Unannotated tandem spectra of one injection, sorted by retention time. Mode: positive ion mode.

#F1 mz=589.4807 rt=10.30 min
80.9507/7
104.0071/7
151.1491/8
161.0154/8
181.0865/7
240.9782/6
260.9574/9
302.3169/6
304.2727/8
364.2996/10
371.1959/6
386.9455/7
405.2299/8
494.9070/8
518.9678/8
542.1652/7
553.8442/6
584.8995/10
585.2746/7
585.5105/11
586.3079/8
586.4200/7
586.4904/33
587.3140/8
587.5088/48
587.5551/100
587.8910/8
589.4782/66

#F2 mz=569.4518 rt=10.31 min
123.0104/3
152.9720/3
180.0787/3
197.0928/3
217.0771/3
226.9438/6
250.1916/3
269.2509/4
278.2090/3
282.2801/3
283.2799/4
287.1944/3
299.1894/3
300.2876/3
301.2076/6
313.0878/3
313.2085/10
314.2152/4
327.2270/13
328.2340/7
362.9262/3
381.0955/3
527.3588/2
567.2225/3
567.2755/3
567.3500/4
567.8699/4
569.4500/100

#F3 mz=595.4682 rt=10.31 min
106.0039/6
123.0396/6
133.0829/5
147.0126/6
195.9694/16
196.2259/6
235.9649/7
281.0053/6
305.9616/5
313.2131/34
314.2228/6
327.1824/5
327.2256/32
328.2337/7
331.9543/9
362.9241/5
368.9502/15
380.3434/5
386.9787/10
425.1152/5
445.3215/5
476.9462/5
483.0721/6
504.9258/21
592.5117/6
593.3911/6
593.4871/6
595.4662/100

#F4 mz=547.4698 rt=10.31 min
140.9745/8
145.1041/8
166.9016/9
177.1219/10
195.9692/13
217.9516/8
265.2388/7
266.2070/10
267.0916/7
283.1099/7
283.2481/7
289.1545/7
295.8892/11
298.3444/15
313.1308/7
341.1073/8
345.2578/9
357.1566/9
363.9509/7
371.1316/16
427.0792/8
435.2083/7
544.3221/8
544.5131/7
545.3464/22
545.3884/14
545.4623/16
547.4675/100

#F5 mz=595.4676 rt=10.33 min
139.0892/5
175.0942/5
195.0623/6
195.9749/11
213.9845/8
217.9651/6
226.9489/8
252.9670/5
273.2182/5
276.0357/8
281.1355/5
293.1792/7
311.2990/5
312.2948/6
313.2129/51
314.2118/11
326.3791/5
327.2254/41
328.2319/7
368.9582/5
386.9357/9
408.9364/8
436.9380/10
446.8431/5
504.9263/17
559.0477/6
593.2699/7
595.4700/100

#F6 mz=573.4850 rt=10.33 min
90.9673/4
129.9723/5
190.9665/4
214.9524/6
241.0081/4
265.1440/4
270.1212/4
275.0966/4
276.1526/4
288.2227/4
292.1266/5
301.2180/6
305.2494/6
306.2602/4
307.1154/4
314.2139/11
317.8616/4
330.2415/5
349.0963/4
467.9952/5
533.0039/6
556.5248/4
570.3812/4
570.4559/17
570.5345/4
571.3805/4
571.4761/15
573.4869/100

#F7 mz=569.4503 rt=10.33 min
123.0444/8
180.0689/7
220.9517/7
226.9567/11
237.0703/7
268.2692/7
282.2837/9
287.1956/32
291.1375/7
295.8951/8
298.9648/8
301.2035/16
312.3273/7
313.2046/14
315.2272/17
327.2263/48
328.1964/9
363.8901/7
382.2563/7
397.2089/7
431.8669/11
437.1820/7
510.2644/8
566.5719/11
567.0842/7
567.3029/9
567.3650/15
569.4532/100

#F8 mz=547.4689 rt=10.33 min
87.0400/34
103.0119/36
104.1187/39
124.0897/41
137.0949/35
157.0982/34
169.0326/41
190.0232/34
191.0033/36
195.9650/39
203.9877/32
209.1348/34
215.9524/34
235.9666/34
243.9346/52
245.0084/31
249.1356/48
257.9509/35
293.2516/35
299.3586/48
303.9430/41
345.2483/70
363.1590/35
416.0578/40
481.2173/58
545.3629/100
545.4464/71
547.4660/89

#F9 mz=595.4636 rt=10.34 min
177.1211/10
195.9523/13
211.0460/11
235.9616/14
247.2475/12
257.0649/11
263.9584/22
300.9514/13
311.2910/16
311.3179/12
312.3078/10
312.9908/13
313.2121/47
314.2153/13
325.1619/10
327.2260/64
328.2350/13
331.9440/12
337.1040/19
368.9511/31
385.2090/11
386.9610/23
391.8835/10
436.9276/13
504.9074/19
504.9421/21
593.3411/12
595.4659/100

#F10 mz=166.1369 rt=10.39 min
124.0865/100
125.0802/9
148.0903/5

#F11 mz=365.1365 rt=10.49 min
90.9770/14
147.0004/3
158.0315/2
158.9655/8
159.9681/2
164.0764/2
172.0889/2
193.0755/3
195.9585/2
197.0357/2
204.0588/2
213.0104/2
226.9517/26
239.0927/2
251.1237/6
252.8831/2
296.9859/2
300.1456/2
300.7726/3
303.1547/3
305.2085/2
347.1919/2
349.1436/3
360.9124/2
363.1500/2
363.1758/3
363.2478/3
365.1367/100

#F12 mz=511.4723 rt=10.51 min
121.1028/14
125.1347/15
133.0881/14
140.0385/15
153.1303/14
170.0297/28
175.0358/13
177.1618/29
197.1169/12
205.1015/17
217.9256/12
221.1057/15
236.2358/17
247.2439/20
259.0630/12
266.2528/16
267.1114/14
311.2968/100
340.9915/14
393.2376/17
399.9233/25
440.8626/15
440.9796/14
443.1424/15
508.3795/17
508.5349/15
509.2287/14
509.8217/23

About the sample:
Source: Homo sapiens
Instrument: impact
Extract: ethanol-water (9:1)
Time: day 2
Method: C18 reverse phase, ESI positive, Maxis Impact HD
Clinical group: healthy
Material: feces
Study: Malawi Legume Study
